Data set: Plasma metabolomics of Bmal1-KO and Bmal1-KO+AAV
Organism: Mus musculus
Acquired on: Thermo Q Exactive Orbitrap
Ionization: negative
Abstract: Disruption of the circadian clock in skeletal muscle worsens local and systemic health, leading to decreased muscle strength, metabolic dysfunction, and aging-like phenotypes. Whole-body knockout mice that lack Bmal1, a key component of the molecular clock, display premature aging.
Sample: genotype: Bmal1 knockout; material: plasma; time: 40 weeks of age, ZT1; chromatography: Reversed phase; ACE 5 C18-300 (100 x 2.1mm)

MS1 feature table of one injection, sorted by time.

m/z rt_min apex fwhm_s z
249.097 7.29 1.1e5 2 -
286.971 7.29 8.6e4 4 1
96.969 7.29 9.5e4 4 -
308.966 7.30 6.6e5 5 -
220.064 7.30 2.5e5 3 1
279.102 7.30 1.2e5 2 1
224.054 7.30 1.2e5 3 -
90.027 7.30 1.0e5 8 -
335.134 7.30 9.5e4 3 -
175.097 7.30 3.6e5 2 1
379.064 7.30 1.8e5 2 1
172.752 7.30 1.3e5 1 -
173.227 7.30 1.2e5 3 -
252.037 7.30 1.1e5 2 -
321.106 7.31 1.1e5 2 1
257.969 7.31 1.3e5 7 -
285.005 7.32 1.9e5 6 1
194.046 7.33 6.4e5 2 1
334.140 7.34 9.2e4 3 -
304.013 7.36 1.3e5 3 1
274.093 7.36 9.7e4 3 -
158.978 7.36 4.2e5 85 -
219.087 7.36 2.2e5 2 1
189.077 7.36 1.6e5 2 1
96.969 7.36 9.2e4 5 -
216.981 7.37 3.8e5 3 1
277.119 7.37 7.4e5 3 1
313.056 7.37 6.3e5 3 1
137.024 7.37 9.9e4 4 -
246.080 7.37 9.1e4 3 1
146.961 7.37 8.9e4 85 -
345.106 7.38 9.7e4 3 1
342.082 7.38 9.7e4 3 1
313.093 7.38 1.8e5 2 1
266.067 7.40 9.7e4 3 1
173.082 7.40 9.5e4 4 1
175.097 7.40 9.3e4 2 -
359.098 7.41 1.2e5 2 1
142.051 7.41 8.6e4 3 -
258.041 7.42 5.0e5 3 1
